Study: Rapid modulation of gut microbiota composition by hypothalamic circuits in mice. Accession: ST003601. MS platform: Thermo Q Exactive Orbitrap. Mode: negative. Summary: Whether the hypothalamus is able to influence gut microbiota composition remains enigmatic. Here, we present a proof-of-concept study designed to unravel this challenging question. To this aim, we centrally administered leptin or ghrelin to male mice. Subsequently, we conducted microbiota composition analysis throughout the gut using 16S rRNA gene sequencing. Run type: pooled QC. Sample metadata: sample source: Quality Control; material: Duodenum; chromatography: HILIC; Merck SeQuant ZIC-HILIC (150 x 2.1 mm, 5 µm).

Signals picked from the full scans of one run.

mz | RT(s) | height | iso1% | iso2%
295.2281 | 1652 | 3.2e4 | - | -
374.8802 | 1655 | 1.0e5 | - | -
91.0156 | 1655 | 8.2e4 | - | -
280.8542 | 1655 | 3.9e4 | - | -
91.0277 | 1658 | 3.2e5 | - | -
390.8541 | 1658 | 7.0e4 | - | -
94.0122 | 1658 | 6.0e4 | - | -
173.0577 | 1658 | 4.1e4 | - | -
68.9958 | 1661 | 6.6e5 | - | -
182.9976 | 1661 | 2.4e5 | - | -
401.8991 | 1661 | 1.2e5 | - | -
146.9735 | 1661 | 9.7e4 | - | -
187.9352 | 1661 | 6.0e4 | - | -
112.9910 | 1661 | 5.8e4 | - | -
125.0257 | 1661 | 3.1e4 | - | -
185.8967 | 1661 | 3.0e4 | - | -
289.9020 | 1665 | 2.5e5 | - | -
332.8953 | 1665 | 1.4e5 | - | -
347.8612 | 1665 | 1.2e5 | - | -
183.0005 | 1665 | 8.3e4 | - | -
376.8769 | 1665 | 5.1e4 | - | -
182.9243 | 1665 | 5.1e4 | - | -
82.9466 | 1665 | 4.8e4 | - | -
119.9501 | 1665 | 4.6e4 | - | -
160.9165 | 1665 | 4.3e4 | - | -
123.0628 | 1665 | 4.1e4 | - | -
304.2360 | 1665 | 3.7e4 | - | -
265.8773 | 1665 | 3.6e4 | - | -
144.0467 | 1665 | 3.5e4 | - | -
148.9813 | 1665 | 2.9e4 | - | -
220.8736 | 1668 | 7.0e4 | - | -
237.8615 | 1668 | 6.8e4 | - | -
173.0941 | 1668 | 4.3e4 | - | -
176.0395 | 1668 | 3.8e4 | - | -
288.9145 | 1668 | 2.4e4 | - | -
248.9219 | 1671 | 7.0e5 | - | -
90.9813 | 1671 | 3.1e5 | - | -
91.0135 | 1671 | 1.0e5 | - | -
291.8991 | 1671 | 8.3e4 | - | -
210.9322 | 1671 | 7.4e4 | - | -
207.8376 | 1671 | 5.1e4 | - | -
115.0414 | 1671 | 3.6e4 | - | -
160.8802 | 1671 | 2.4e4 | - | -
180.0676 | 1671 | 2.3e4 | - | -
316.9213 | 1674 | 3.6e5 | - | -
208.9351 | 1674 | 2.2e5 | - | -
264.8802 | 1674 | 9.8e4 | - | -
305.8761 | 1674 | 9.1e4 | - | -
235.8646 | 1674 | 6.7e4 | - | -
62.9853 | 1674 | 6.2e4 | - | -
165.8378 | 1674 | 5.5e4 | - | -
467.3011 | 1674 | 4.7e4 | - | -
191.9296 | 1674 | 3.5e4 | - | -
351.9028 | 1674 | 2.8e4 | - | -
262.8831 | 1677 | 1.3e5 | - | -
181.9482 | 1677 | 7.1e4 | - | -
63.9926 | 1684 | 1.3e5 | - | -
159.8463 | 1684 | 7.4e4 | - | -
61.9900 | 1684 | 7.0e4 | - | -
363.8349 | 1684 | 6.4e4 | - | -
229.9376 | 1684 | 5.5e4 | - | -
204.9325 | 1684 | 4.0e4 | - | -
236.9537 | 1684 | 3.8e4 | - | -
336.8160 | 1684 | 3.1e4 | - | -
165.9070 | 1684 | 3.1e4 | - | -
135.0213 | 1684 | 3.0e4 | - | -
161.8437 | 1687 | 1.7e5 | - | -
91.0111 | 1687 | 9.6e4 | - | -
187.8727 | 1687 | 6.2e4 | - | -
132.0315 | 1687 | 5.3e4 | - | -
91.0226 | 1687 | 5.1e4 | - | -
250.9201 | 1687 | 4.4e4 | - | -
262.9373 | 1687 | 4.3e4 | - | -
91.9907 | 1690 | 7.8e4 | - | -
307.8733 | 1690 | 4.6e4 | - | -
338.8132 | 1690 | 3.2e4 | - | -
459.8580 | 1690 | 2.8e4 | - | -
206.9224 | 1693 | 1.7e5 | - | -
249.9220 | 1693 | 1.0e5 | - | -
187.9426 | 1693 | 9.4e4 | - | -
313.0985 | 1693 | 6.8e4 | - | -
220.9273 | 1693 | 5.8e4 | - | -
219.0150 | 1693 | 3.7e4 | - | -
94.9726 | 1693 | 3.6e4 | - | -
162.0572 | 1693 | 3.3e4 | - | -
73.0297 | 1693 | 3.2e4 | - | -
238.8934 | 1693 | 3.1e4 | - | -
193.8162 | 1693 | 2.8e4 | - | -
182.9975 | 1697 | 2.6e5 | - | -
417.8730 | 1697 | 7.4e4 | - | -
261.8129 | 1697 | 6.0e4 | - | -
174.0419 | 1697 | 4.9e4 | - | -
251.8384 | 1697 | 4.2e4 | - | -
139.8739 | 1697 | 3.8e4 | - | -
295.8201 | 1697 | 3.7e4 | - | -
348.8694 | 1697 | 2.7e4 | - | -
192.0345 | 1697 | 2.6e4 | - | -
185.0939 | 1697 | 2.4e4 | - | -
199.8057 | 1700 | 1.6e5 | - | -
106.0058 | 1700 | 3.6e4 | - | -
119.0362 | 1700 | 2.7e4 | - | -
135.0519 | 1700 | 2.6e4 | - | -
160.9165 | 1700 | 2.5e4 | - | -
201.9978 | 1700 | 2.4e4 | - | -
182.9816 | 1703 | 3.1e5 | - | -
450.2861 | 1706 | 4.4e4 | - | -
194.9242 | 1706 | 2.9e4 | - | -
269.0882 | 1706 | 2.8e4 | - | -
204.9325 | 1710 | 4.3e4 | - | -
129.0318 | 1710 | 3.0e4 | - | -
233.9482 | 1710 | 2.7e4 | - | -
197.8086 | 1713 | 3.5e5 | - | -
216.8814 | 1713 | 1.2e5 | - | -
253.8268 | 1713 | 6.9e4 | - | -
128.8794 | 1713 | 4.6e4 | - | -
156.0676 | 1713 | 3.5e4 | - | -
177.9140 | 1713 | 3.3e4 | - | -
91.0161 | 1716 | 6.9e4 | - | -
84.0097 | 1716 | 5.6e4 | - | -
90.9814 | 1719 | 2.4e5 | - | -
229.0039 | 1719 | 1.5e5 | - | -
146.9734 | 1719 | 9.1e4 | - | -
182.9248 | 1719 | 4.3e4 | - | -
182.9633 | 1719 | 2.2e4 | - | -
91.0281 | 1722 | 2.3e5 | - | -
183.0051 | 1722 | 1.0e5 | - | -
222.8963 | 1722 | 4.0e4 | - | -
62.9925 | 1722 | 2.8e4 | - | -
191.1082 | 1725 | 3.2e4 | - | -
144.0314 | 1729 | 3.4e4 | - | -
146.0372 | 1729 | 3.1e4 | - | -
154.9999 | 1729 | 2.8e4 | - | -
90.9807 | 1732 | 2.5e5 | - | -
156.0063 | 1732 | 1.1e5 | - | -
182.9223 | 1732 | 6.9e4 | - | -
246.9273 | 1732 | 4.7e4 | - | -
91.0195 | 1732 | 4.4e4 | - | -
325.2386 | 1732 | 3.4e4 | - | -
132.0679 | 1732 | 3.4e4 | - | -
336.8157 | 1732 | 2.8e4 | - | -
224.0416 | 1732 | 2.8e4 | - | -
288.9143 | 1732 | 2.5e4 | - | -
146.9608 | 1735 | 8.1e4 | - | -
295.8199 | 1735 | 3.4e4 | - | -
134.0507 | 1735 | 2.9e4 | - | -
143.0725 | 1735 | 2.6e4 | - | -
269.0883 | 1735 | 2.1e4 | - | -
279.9607 | 1738 | 4.6e4 | - | -
173.0475 | 1738 | 3.0e4 | - | -
173.0940 | 1738 | 2.8e4 | - | -
183.0052 | 1741 | 1.1e5 | - | -
92.0107 | 1741 | 5.0e4 | - | -
201.8026 | 1741 | 4.8e4 | - | -
243.0623 | 1741 | 3.9e4 | - | -
101.0255 | 1741 | 3.7e4 | - | -
182.9717 | 1741 | 3.4e4 | - | -
119.0362 | 1741 | 3.0e4 | - | -
295.2278 | 1741 | 2.9e4 | - | -
312.1719 | 1741 | 2.8e4 | - | -
119.0264 | 1741 | 2.1e4 | - | -
132.8691 | 1745 | 6.3e5 | - | -
128.9343 | 1745 | 5.7e5 | - | -
182.9979 | 1745 | 2.7e5 | - | -
191.0205 | 1745 | 4.8e4 | - | -
222.9030 | 1745 | 3.6e4 | - | -
210.8433 | 1745 | 3.3e4 | - | -
61.9752 | 1745 | 2.8e4 | - | -
247.9888 | 1745 | 2.6e4 | - | -
126.9304 | 1745 | 2.5e4 | - | -
329.1525 | 1745 | 2.3e4 | - | -
135.0518 | 1745 | 2.1e4 | - | -
137.0004 | 1748 | 4.3e4 | - | -
148.0450 | 1748 | 3.8e4 | - | -
182.9825 | 1751 | 4.0e5 | - | -
313.0983 | 1751 | 5.0e4 | - | -
173.0575 | 1751 | 4.3e4 | - | -
115.0413 | 1751 | 2.6e4 | - | -
193.8553 | 1751 | 2.1e4 | - | -
182.9754 | 1754 | 6.1e4 | - | -
183.0094 | 1754 | 2.4e4 | - | -
91.0277 | 1757 | 2.6e5 | - | -
229.0131 | 1757 | 5.6e4 | - | -
171.0787 | 1757 | 4.4e4 | - | -
201.1251 | 1757 | 4.0e4 | - | -
146.9734 | 1761 | 7.9e4 | - | -
197.0439 | 1761 | 3.2e4 | - | -
316.9111 | 1761 | 3.0e4 | - | -
304.2360 | 1761 | 2.7e4 | - | -
233.9305 | 1761 | 2.4e4 | - | -
202.9298 | 1764 | 4.2e4 | - | -
187.9349 | 1764 | 2.2e4 | - | -
168.0314 | 1767 | 2.1e4 | - | -
146.9615 | 1770 | 7.4e4 | - | -
113.0257 | 1770 | 2.8e4 | - | -
279.9607 | 1770 | 2.7e4 | - | -
148.9811 | 1770 | 2.1e4 | - | -
157.0129 | 1773 | 7.8e4 | - | -
167.0473 | 1773 | 2.6e4 | - | -
127.0526 | 1773 | 2.5e4 | - | -
160.0627 | 1773 | 2.2e4 | - | -
132.9931 | 1777 | 6.9e5 | - | -
124.9853 | 1777 | 5.4e5 | - | -
90.9814 | 1777 | 2.1e5 | - | -
228.9030 | 1777 | 4.3e4 | - | -
91.9909 | 1777 | 4.3e4 | - | -
174.0419 | 1777 | 3.6e4 | - | -
247.9888 | 1777 | 2.7e4 | - | -
117.0571 | 1777 | 2.7e4 | - | -
61.9752 | 1777 | 2.6e4 | - | -
138.0321 | 1780 | 8.6e4 | - | -
125.0257 | 1780 | 2.7e4 | - | -
62.0016 | 1780 | 2.4e4 | - | -
124.0086 | 1783 | 4.0e4 | - | -
200.0322 | 1783 | 3.5e4 | - | -
94.0122 | 1783 | 3.5e4 | - | -
101.0255 | 1783 | 3.0e4 | - | -
185.0232 | 1783 | 2.9e4 | - | -
325.2390 | 1783 | 2.8e4 | - | -
90.9890 | 1786 | 4.0e4 | - | -
112.9910 | 1789 | 6.5e4 | - | -
336.8159 | 1789 | 2.3e4 | - | -
148.0165 | 1789 | 2.1e4 | - | -
331.9189 | 1789 | 2.0e4 | - | -
119.0361 | 1789 | 1.8e4 | - | -
132.9930 | 1793 | 6.8e5 | - | -
229.0064 | 1793 | 2.2e5 | - | -
146.9727 | 1793 | 6.0e4 | - | -
166.0267 | 1793 | 2.7e4 | - | -
161.9146 | 1793 | 2.3e4 | - | -
66.0097 | 1796 | 3.8e5 | - | -
91.0277 | 1796 | 1.7e5 | - | -
208.8455 | 1796 | 2.5e4 | - | -
112.9551 | 1796 | 2.2e4 | - | -
184.9853 | 1796 | 2.2e4 | - | -
229.0131 | 1799 | 5.4e4 | - | -
182.9733 | 1802 | 5.3e4 | - | -
253.8351 | 1802 | 3.1e4 | - | -
167.9985 | 1802 | 1.9e4 | - | -
137.0118 | 1802 | 1.7e4 | - | -
90.9806 | 1806 | 1.4e5 | - | -
69.0094 | 1806 | 9.7e4 | - | -
146.9478 | 1806 | 2.3e4 | - | -
66.0097 | 1809 | 4.3e5 | - | -
112.9827 | 1809 | 5.5e4 | - | -
137.0002 | 1809 | 5.0e4 | - | -
185.0573 | 1809 | 3.5e4 | - | -
213.9114 | 1809 | 3.4e4 | - | -
101.9819 | 1809 | 3.4e4 | - | -
89.0266 | 1809 | 2.5e4 | - | -
172.0987 | 1809 | 2.5e4 | - | -
201.9978 | 1809 | 2.1e4 | - | -
182.9760 | 1812 | 7.0e4 | - | -
228.9003 | 1812 | 4.2e4 | - | -
99.9268 | 1812 | 3.2e4 | - | -
112.8973 | 1812 | 3.1e4 | - | -
132.0679 | 1812 | 2.6e4 | - | -
295.8202 | 1812 | 2.5e4 | - | -
183.0190 | 1812 | 2.2e4 | - | -
169.0882 | 1812 | 2.1e4 | - | -
271.2276 | 1812 | 1.8e4 | - | -
132.8691 | 1815 | 6.7e5 | - | -
82.9724 | 1815 | 5.0e5 | - | -
91.0281 | 1815 | 1.6e5 | - | -
183.0005 | 1815 | 1.1e5 | - | -
91.0111 | 1815 | 6.7e4 | - | -
140.0114 | 1815 | 5.4e4 | - | -
280.8541 | 1815 | 4.1e4 | - | -
91.0217 | 1815 | 3.2e4 | - | -
158.9922 | 1815 | 2.9e4 | - | -
266.1507 | 1815 | 2.5e4 | - | -
311.7938 | 1815 | 2.4e4 | - | -
134.0507 | 1815 | 2.1e4 | - | -
182.9981 | 1819 | 3.1e5 | - | -
129.9375 | 1819 | 3.1e4 | - | -
156.0676 | 1819 | 3.1e4 | - | -
350.1259 | 1819 | 2.6e4 | - | -
167.0110 | 1819 | 2.5e4 | - | -
165.0567 | 1819 | 2.1e4 | - | -
171.8327 | 1819 | 2.0e4 | - | -
143.0362 | 1819 | 2.0e4 | - | -
148.0296 | 1822 | 4.0e4 | - | -
229.0895 | 1822 | 3.1e4 | - | -
62.9925 | 1822 | 2.6e4 | - | -
219.0149 | 1822 | 2.0e4 | - | -
70.9462 | 1825 | 1.6e5 | - | -
293.1769 | 1825 | 4.2e4 | - | -
200.0323 | 1825 | 3.2e4 | - | -
157.8729 | 1825 | 2.5e4 | - | -
269.0879 | 1825 | 2.4e4 | - | -
113.0191 | 1825 | 1.8e4 | - | -
96.9231 | 1828 | 1.1e5 | - | -
150.0017 | 1828 | 3.9e4 | - | -
121.0420 | 1828 | 3.6e4 | - | -
114.9930 | 1828 | 2.7e4 | - | -
201.1253 | 1828 | 2.4e4 | - | -
195.9769 | 1828 | 2.3e4 | - | -
90.9811 | 1832 | 1.8e5 | - | -
157.0518 | 1832 | 2.4e4 | - | -
132.9477 | 1832 | 1.7e4 | - | -
63.9926 | 1835 | 9.8e4 | - | -
137.0004 | 1835 | 5.4e4 | - | -
127.0526 | 1835 | 3.2e4 | - | -
201.9842 | 1835 | 2.9e4 | - | -
128.9306 | 1835 | 2.2e4 | - | -
164.8920 | 1835 | 2.1e4 | - | -
183.0052 | 1838 | 1.2e5 | - | -
200.9321 | 1838 | 2.8e4 | - | -
98.0258 | 1838 | 2.4e4 | - | -
69.9992 | 1838 | 2.1e4 | - | -
227.9507 | 1841 | 2.7e4 | - | -
133.9966 | 1841 | 2.5e4 | - | -
139.9305 | 1845 | 3.0e4 | - | -
140.9873 | 1848 | 5.4e4 | - | -
182.9973 | 1851 | 3.0e5 | - | -
149.9892 | 1851 | 4.3e4 | - | -
92.0106 | 1851 | 4.3e4 | - | -
187.0266 | 1851 | 2.4e4 | - | -
148.9812 | 1851 | 1.6e4 | - | -
120.9292 | 1854 | 2.8e4 | - | -
174.9787 | 1854 | 1.9e4 | - | -
113.9846 | 1857 | 6.2e4 | - | -
112.0055 | 1857 | 3.0e4 | - | -
81.9786 | 1857 | 2.8e4 | - | -
179.0219 | 1857 | 2.5e4 | - | -
311.7940 | 1857 | 2.4e4 | - | -
91.0209 | 1857 | 2.4e4 | - | -
151.0410 | 1857 | 2.0e4 | - | -
194.9896 | 1861 | 3.7e4 | - | -
159.0786 | 1861 | 3.0e4 | - | -
148.0451 | 1861 | 2.5e4 | - | -
145.0164 | 1861 | 2.0e4 | - | -
307.8733 | 1861 | 2.0e4 | - | -
140.9874 | 1864 | 7.7e4 | - | -
137.0004 | 1864 | 7.4e4 | - | -
244.9856 | 1864 | 3.5e4 | - | -
94.0122 | 1864 | 2.7e4 | - | -
161.8768 | 1864 | 2.7e4 | - | -
187.0623 | 1864 | 2.5e4 | - | -
127.0050 | 1864 | 2.5e4 | - | -
177.9138 | 1864 | 2.2e4 | - | -
169.0881 | 1864 | 1.7e4 | - | -
83.0255 | 1867 | 4.9e5 | - | -
112.9827 | 1867 | 6.4e4 | - | -
120.0216 | 1867 | 3.2e4 | - | -
154.9293 | 1867 | 3.0e4 | - | -
450.2863 | 1867 | 2.7e4 | - | -
211.0365 | 1867 | 2.5e4 | - | -
187.1093 | 1867 | 2.3e4 | - | -
117.0571 | 1867 | 2.1e4 | - | -
135.0520 | 1867 | 1.9e4 | - | -
183.0052 | 1870 | 1.5e5 | - | -
138.0321 | 1870 | 1.1e5 | - | -
150.0319 | 1870 | 3.5e4 | - | -
251.8385 | 1870 | 3.5e4 | - | -
188.0570 | 1870 | 2.9e4 | - | -
213.0002 | 1870 | 2.7e4 | - | -
199.0380 | 1870 | 2.6e4 | - | -
191.0205 | 1870 | 2.6e4 | - | -
160.0164 | 1870 | 2.4e4 | - | -
110.9866 | 1870 | 2.1e4 | - | -
82.0302 | 1870 | 2.0e4 | - | -
82.9724 | 1874 | 4.8e5 | - | -
182.9973 | 1874 | 3.4e5 | - | -
197.0438 | 1874 | 3.5e4 | - | -
291.8991 | 1874 | 3.3e4 | - | -
147.9715 | 1874 | 3.2e4 | - | -
154.9199 | 1874 | 2.8e4 | - | -
158.9922 | 1874 | 2.7e4 | - | -
236.0054 | 1874 | 2.6e4 | - | -
177.0425 | 1874 | 2.4e4 | - | -
229.9376 | 1874 | 2.3e4 | - | -
134.0507 | 1874 | 2.1e4 | - | -
137.9679 | 1874 | 2.1e4 | - | -
132.9884 | 1874 | 2.0e4 | - | -
215.0331 | 1877 | 3.4e4 | - | -
170.0472 | 1877 | 2.6e4 | - | -
304.2361 | 1877 | 2.3e4 | - | -
390.8542 | 1877 | 2.1e4 | - | -
169.0153 | 1877 | 2.1e4 | - | -
112.9826 | 1880 | 7.0e4 | - | -
151.0160 | 1880 | 3.6e4 | - | -
514.2837 | 1880 | 2.3e4 | - | -
141.0213 | 1880 | 1.4e4 | - | -
182.9828 | 1886 | 4.6e5 | - | -
228.9793 | 1886 | 8.6e4 | - | -
140.0114 | 1886 | 7.6e4 | - | -
101.9824 | 1886 | 2.7e4 | - | -
185.0232 | 1886 | 2.6e4 | - | -
119.9871 | 1886 | 2.5e4 | - | -
180.0345 | 1886 | 2.3e4 | - | -
91.0278 | 1890 | 1.5e5 | - | -
137.0003 | 1890 | 5.0e4 | - | -
219.0149 | 1890 | 3.1e4 | - | -
204.9741 | 1890 | 3.0e4 | - | -
222.0274 | 1890 | 2.4e4 | - | -
266.1505 | 1890 | 2.2e4 | - | -
160.0629 | 1890 | 2.2e4 | - | -
142.0158 | 1890 | 1.7e4 | - | -
87.0036 | 1893 | 2.7e4 | - | -
141.0934 | 1893 | 1.9e4 | - | -
